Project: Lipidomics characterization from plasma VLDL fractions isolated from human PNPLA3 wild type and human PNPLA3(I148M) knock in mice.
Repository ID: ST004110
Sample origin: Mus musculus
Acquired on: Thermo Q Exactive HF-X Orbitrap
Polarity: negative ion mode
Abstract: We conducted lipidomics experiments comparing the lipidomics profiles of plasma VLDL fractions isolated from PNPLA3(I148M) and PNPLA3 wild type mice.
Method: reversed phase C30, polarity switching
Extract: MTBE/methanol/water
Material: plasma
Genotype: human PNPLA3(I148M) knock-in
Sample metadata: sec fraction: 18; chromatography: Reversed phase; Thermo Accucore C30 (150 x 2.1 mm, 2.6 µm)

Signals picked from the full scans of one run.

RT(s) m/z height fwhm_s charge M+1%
1010 588.8369 5.5e4 7 - -
1010 582.8816 7.5e4 9 - -
1010 719.5868 7.2e4 6 - -
1012 232.9319 1.1e5 17 - -
1012 249.1165 9.6e4 21 - -
1012 399.9601 7.9e4 11 - -
1012 239.9028 7.0e4 43 - -
1013 248.7296 9.7e4 13 - -
1014 329.1585 1.0e5 87 - -
1014 249.2143 8.2e4 6 - -
1015 225.8971 6.4e4 4 - -
1016 552.9422 8.1e4 51 - -
1016 652.8288 7.2e4 29 - -
1017 507.2077 1.1e5 8 - -
1017 259.9360 8.6e4 36 - -
1017 582.9091 7.6e4 39 - -
1017 454.4359 7.4e4 4 - -
1017 313.0467 5.9e4 9 - -
1018 224.9326 1.3e5 26 - -
1018 756.9451 9.3e4 6 - -
1018 300.0815 8.0e4 18 - -
1018 235.9192 7.6e4 33 - -
1018 203.0601 5.6e4 13 - -
1018 249.9639 1.7e5 13 - -
1018 554.8734 1.2e5 11 - -
1018 357.1167 9.3e4 10 - -
1018 245.9890 8.0e4 15 - -
1019 624.8596 8.0e4 70 - -
1019 315.0819 7.6e4 10 - -
1020 249.1197 9.0e4 7 - -
1020 219.0984 6.5e4 8 - -
1020 508.8928 6.0e4 8 - -
1021 610.8427 7.2e4 8 - -
1021 743.5958 6.8e4 10 - -
1021 500.9065 6.3e4 6 - -
1022 314.1090 7.5e4 11 - -
1022 247.9834 7.4e4 17 - -
1022 372.1272 5.8e4 9 - -
1023 358.8997 1.2e5 9 - -
1023 225.8971 1.0e5 6 - -
1023 350.8674 9.6e4 6 - -
1023 238.0078 8.9e4 33 - -
1023 439.8890 6.0e4 11 - -
1023 301.5252 5.1e4 9 - -
1024 840.9461 1.2e5 51 - -
1024 709.6472 9.6e4 17 - -
1024 317.9656 9.5e4 39 - -
1024 209.1542 7.3e4 18 - -
1024 576.8827 6.2e4 5 - -
1024 386.1300 5.9e4 4 - -
1025 731.6217 1.1e5 47 - -
1025 304.9144 1.2e5 73 - -
1026 482.9577 8.4e4 30 - -
1027 227.0281 7.4e4 16 - -
1027 358.0870 6.6e4 14 - -
1028 693.6528 1.1e5 7 - -
1028 703.5917 7.0e4 4 - -
1028 262.9897 7.0e4 9 - -
1028 583.5303 5.7e4 11 - -
1029 315.0819 8.4e4 17 - -
1029 231.0485 7.6e4 49 - -
1029 484.9547 7.5e4 21 - -
1030 260.9161 8.7e4 13 - -
1030 230.0975 7.0e4 24 - -
1032 467.4475 2.1e5 97 - -
1032 224.9370 1.3e5 11 - -
1032 362.9415 8.4e4 69 - -
1032 582.9083 7.2e4 25 - -
1032 325.0340 5.5e4 7 - -
1033 301.5232 5.3e4 5 - -
1033 536.8640 7.7e4 36 - -
1033 278.1110 6.9e4 9 - -
1033 920.9508 6.0e4 11 - -
1033 292.0903 5.8e4 5 - -
1033 497.4589 5.5e4 11 - -
1034 831.6611 1.6e5 13 1 60
1034 342.0534 8.3e4 9 - -
1036 511.4737 1.4e5 84 - -
1036 443.1511 1.2e5 27 - -
1036 719.5866 9.7e4 4 - -
1036 249.1194 8.4e4 9 - -
1036 1029.8720 5.6e4 7 - -
1036 390.8711 5.3e4 11 - -
1037 232.9319 9.6e4 51 - -
1037 301.1152 9.2e4 24 - -
1037 219.0984 7.6e4 15 - -
1037 399.9602 6.4e4 17 - -
1037 209.1542 5.9e4 8 - -
1038 262.9895 7.3e4 5 - -
1039 455.1516 9.2e4 80 - -
1039 690.9556 5.8e4 8 - -
1040 357.1152 1.0e5 8 - -
1040 235.9192 7.5e4 10 - -
1040 640.8106 5.5e4 7 - -
1040 313.0467 5.0e4 6 - -
1040 352.8543 1.9e5 4 - -
1040 258.9164 1.1e5 4 - -
1040 209.9264 1.1e5 17 - -
1040 536.8640 8.9e4 32 - -
1040 536.9293 7.9e4 12 - -
1040 439.8887 5.0e4 5 - -
1041 582.8819 9.0e4 11 - -
1043 249.1172 1.0e5 17 - -
1043 230.0976 7.6e4 4 - -
1043 235.9331 6.9e4 4 - -
1044 525.4899 5.9e4 4 - -
1045 719.5864 6.5e4 9 - -
1045 228.9053 6.3e4 10 - -
1045 342.0534 5.3e4 8 - -
1046 427.9717 6.8e4 6 - -
1047 414.1243 8.5e4 9 - -
1047 278.1111 8.3e4 13 - -
1047 300.0814 9.7e4 19 - -
1047 301.1153 8.9e4 6 - -
1047 248.8266 8.0e4 5 - -
1047 315.0822 7.5e4 13 - -
1047 247.9834 7.4e4 12 - -
1048 468.4509 1.1e5 9 - -
1048 371.1690 4.8e4 12 - -
1049 249.2142 1.0e5 26 - -
1049 229.9376 6.7e4 10 - -
1049 524.5124 6.1e4 7 - -
1049 567.5366 5.8e4 7 - -
1050 248.7296 1.1e5 11 - -
1050 218.0781 1.1e5 51 - -
1050 540.8577 1.0e5 64 - -
1050 346.9971 7.6e4 6 - -
1050 528.4704 5.9e4 4 - -
1050 427.1564 5.8e4 9 - -
1051 259.9360 1.1e5 27 - -
1051 245.9890 8.0e4 10 - -
1051 482.9577 7.3e4 23 - -
1051 455.4115 5.8e4 11 - -
1052 301.5254 7.9e4 6 - -
1052 514.9218 6.4e4 8 - -
1052 257.9186 5.8e4 7 - -
1053 781.6088 9.6e4 17 - -
1053 250.1603 9.3e4 43 - -
1053 266.9104 8.0e4 35 - -
1053 247.7945 7.9e4 31 - -
1054 287.0695 1.1e5 71 - -
1054 582.8821 7.8e4 27 - -
1055 500.4392 6.3e4 6 - -
1055 467.9481 5.5e4 8 - -
1055 731.6224 8.4e4 28 - -
1055 229.1081 5.8e4 12 - -
1056 225.8969 1.1e5 22 - -
1056 329.1584 8.6e4 20 - -
1056 273.1205 6.4e4 9 - -
1056 656.8854 5.0e4 7 - -
1057 656.8225 1.1e5 18 - -
1057 554.8739 1.0e5 37 - -
1057 235.9192 7.7e4 19 - -
1057 743.5946 7.6e4 7 - -
1057 485.1619 7.0e4 8 - -
1057 466.9445 5.3e4 7 - -
1058 756.9451 1.0e5 64 - -
1058 709.6475 9.3e4 18 - -
1058 358.0867 8.4e4 50 - -
1058 219.0984 6.9e4 22 - -
1059 983.8391 1.4e5 4 - -
1059 719.5870 6.2e4 11 - -
1059 616.8705 5.7e4 8 - -
1060 239.9028 5.8e4 8 - -
1061 427.9712 9.7e4 6 - -
1061 306.9194 8.6e4 28 - -
1061 455.4116 6.8e4 5 - -
1061 262.9896 6.7e4 17 - -
1061 238.0078 6.6e4 32 - -
1061 300.0815 6.1e4 9 - -
1062 278.1109 7.3e4 19 - -
1062 288.9365 7.3e4 13 - -
1062 534.9318 6.0e4 10 - -
1062 840.9459 9.2e4 22 - -
1063 346.9974 8.1e4 8 - -
1063 325.9559 5.6e4 8 - -
1064 610.8434 7.4e4 17 - -
1064 213.0991 6.9e4 5 - -
1065 260.9161 1.2e5 27 - -
1067 227.0282 1.0e5 41 - -
1067 208.0726 8.2e4 64 - -
1068 317.9656 9.5e4 43 - -
1068 334.8978 6.8e4 11 - -
1069 396.8916 1.1e5 73 - -
1069 304.9144 8.4e4 31 - -
1069 510.4974 7.1e4 11 - -
1069 793.6295 6.7e4 12 - -
1069 500.9067 6.4e4 9 - -
1069 525.4898 6.4e4 7 - -
1069 512.4775 5.1e4 9 - -
1070 224.9348 1.6e5 18 - -
1070 248.9369 1.5e5 13 - -
1070 301.1153 1.0e5 14 - -
1070 200.9191 1.3e5 28 - -
1070 362.9415 8.8e4 22 - -
1070 209.1542 8.5e4 32 - -
1071 357.1529 1.1e5 71 - -
1071 357.1167 8.9e4 7 - -
1071 209.9266 7.4e4 7 - -
1071 241.0948 6.6e4 4 - -
